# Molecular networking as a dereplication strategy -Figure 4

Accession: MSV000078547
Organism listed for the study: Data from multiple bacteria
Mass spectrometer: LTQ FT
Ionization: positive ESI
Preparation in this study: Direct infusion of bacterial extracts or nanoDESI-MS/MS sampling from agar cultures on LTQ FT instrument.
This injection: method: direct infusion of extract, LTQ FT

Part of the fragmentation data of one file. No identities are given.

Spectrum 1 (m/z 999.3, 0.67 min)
618.3 447
757.8 400
759.6 351
784.6 518
808.7 999
825.3 898
954.4 636
955.3 494
957.2 768
958.1 373
964.3 571
980.5 984
981.2 475
989.4 449

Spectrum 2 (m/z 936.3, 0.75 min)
589.2 668
655.5 443
745.6 999
762.3 577
763.0 406
765.4 786
766.6 403
809.1 441
866.9 529
871.2 416
901.2 762
902.2 416
918.5 526
921.4 543

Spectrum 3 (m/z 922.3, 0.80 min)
541.2 430
575.3 994
639.4 945
640.5 209
731.4 257
748.0 591
749.2 985
750.1 228
765.1 566
843.0 999
861.1 187
878.3 198
889.7 207
903.4 324

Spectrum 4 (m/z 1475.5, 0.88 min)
749.2 999
750.3 65
766.5 166
783.1 272
1077.1 104
1094.5 73
1095.2 321
1097.1 75
1128.4 131
1129.1 886
1130.0 137
1145.9 102
1147.0 173
1147.7 102

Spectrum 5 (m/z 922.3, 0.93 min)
369.1 142
541.2 370
574.1 148
575.2 577
576.4 179
639.5 586
749.2 999
758.1 189
765.1 254
888.3 157
889.4 139
901.1 152
903.5 310
922.7 162

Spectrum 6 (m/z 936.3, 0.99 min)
369.0 355
589.3 890
653.4 625
655.6 603
679.4 354
745.1 482
745.8 387
762.0 369
762.9 735
765.4 999
863.4 376
901.1 561
903.5 398
918.1 646

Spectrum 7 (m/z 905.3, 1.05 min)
749.2 144
827.0 999
828.0 128

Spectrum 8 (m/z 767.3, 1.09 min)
369.1 39
385.1 261
386.1 225
387.0 111
419.1 98
420.1 109
421.2 57
576.0 54
593.0 49
593.9 30
731.2 215
732.2 999
733.2 561
749.2 57

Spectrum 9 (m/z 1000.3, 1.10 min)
636.2 309
637.0 281
653.2 609
756.9 201
757.8 629
826.2 250
826.8 335
827.6 303
955.3 280
956.3 260
958.0 567
965.2 239
981.4 999
982.7 556

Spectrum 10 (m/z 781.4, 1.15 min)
369.1 569
370.1 70
435.0 294
612.3 48
624.3 60
634.3 165
635.3 60
707.3 52
735.3 130
736.4 63
737.4 57
749.1 114
763.3 999
764.3 412

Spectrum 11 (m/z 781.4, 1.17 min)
369.1 619
370.1 84
435.1 294
436.1 49
624.2 73
634.3 185
635.3 67
707.4 51
735.3 120
736.4 62
737.4 68
749.2 128
763.3 999
764.3 385

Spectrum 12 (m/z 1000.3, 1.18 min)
637.0 295
653.2 999
654.0 240
809.9 305
825.8 245
826.5 257
879.4 350
880.3 305
955.4 562
958.3 512
967.6 362
981.2 422
982.1 478
983.3 315

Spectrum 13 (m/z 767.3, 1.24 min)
369.2 47
385.1 266
386.1 242
387.1 95
419.1 92
420.1 117
421.2 48
576.3 32
593.1 51
731.3 319
732.2 999
733.1 514
748.2 36
749.2 46

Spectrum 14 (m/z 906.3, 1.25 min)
749.2 149
750.2 45
827.0 999
828.0 231

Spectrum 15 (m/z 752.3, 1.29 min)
369.2 999
370.1 560
371.1 376
372.2 35
404.1 39
405.1 65

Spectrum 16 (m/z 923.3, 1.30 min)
369.2 221
541.3 189
542.3 198
575.9 599
576.9 415
640.5 252
732.1 255
732.9 296
748.9 369
749.7 999
765.2 366
766.4 215
888.2 238
889.0 210

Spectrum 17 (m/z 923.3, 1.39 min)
575.2 268
576.3 441
577.3 274
749.2 999
750.2 590
757.2 326
765.4 263
787.1 275
830.3 230
878.3 319
888.2 251
890.2 231
904.6 262
905.2 387

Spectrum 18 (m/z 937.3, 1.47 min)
590.2 183
738.3 186
746.4 173
749.2 93
757.8 87
763.1 109
765.1 306
765.7 294
822.1 999
823.1 112
842.2 120
892.5 89
904.6 105
918.5 204

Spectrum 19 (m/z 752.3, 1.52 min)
369.1 999
370.2 663
371.1 373
372.2 32
403.0 31
404.1 46
405.1 62

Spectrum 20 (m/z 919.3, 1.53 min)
539.3 315
572.1 999
573.1 509
638.1 301
745.2 384
746.4 541
776.4 411
782.2 337
848.7 408
875.0 376
883.6 305
900.2 483
901.0 725
902.1 419

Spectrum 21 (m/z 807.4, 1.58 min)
384.2 301
385.2 73
545.3 175
546.2 68
645.3 999
646.2 417
647.2 68

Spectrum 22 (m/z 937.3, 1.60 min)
589.3 503
681.4 788
740.1 477
746.6 820
763.7 600
765.0 554
822.2 809
893.2 851
894.5 551
901.7 508
903.2 828
911.8 524
918.4 708
920.1 999

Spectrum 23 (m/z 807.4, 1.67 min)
266.1 33
384.2 313
385.2 67
402.2 32
545.2 171
546.2 69
645.3 999
646.2 397
647.3 73

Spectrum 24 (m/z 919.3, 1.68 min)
557.2 420
570.5 436
639.5 676
647.2 342
728.3 366
731.6 345
745.6 442
746.2 999
747.0 695
833.3 318
862.2 356
885.3 947
901.2 737
903.6 376

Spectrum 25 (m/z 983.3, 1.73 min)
369.3 257
637.2 475
760.5 342
776.3 275
792.2 798
792.9 783
809.5 673
938.3 271
941.2 999
942.0 666
949.6 260
951.4 269
965.7 470
966.3 303

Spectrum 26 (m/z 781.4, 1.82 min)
369.1 164
370.1 121
435.1 82
436.1 69
612.3 52
624.3 68
634.3 187
635.3 89
735.4 131
736.3 80
737.4 70
763.3 999
764.3 557
765.3 61

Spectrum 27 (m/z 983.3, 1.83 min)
636.2 354
743.9 228
749.0 231
775.6 225
792.2 328
793.0 521
808.9 246
809.6 345
810.6 309
941.5 999
948.1 237
950.0 253
964.6 212
965.6 316

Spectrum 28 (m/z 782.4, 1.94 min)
369.1 160
370.1 121
435.1 69
436.1 65
612.3 51
624.3 63
634.3 186
635.3 82
735.3 118
736.3 80
737.4 67
763.3 999
764.3 523
765.3 62

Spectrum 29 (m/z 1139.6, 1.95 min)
369.1 63
737.4 55
742.4 71
759.4 949
760.2 166
765.1 61
774.9 58
776.1 910
776.8 999
785.5 87
793.3 127
949.3 298
966.1 378
966.7 280

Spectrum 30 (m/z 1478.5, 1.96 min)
693.4 417
729.2 189
750.3 551
751.3 850
784.6 146
1079.2 172
1097.0 370
1114.4 152
1129.5 301
1130.3 487
1131.1 999
1132.3 439
1148.7 153
1304.3 161
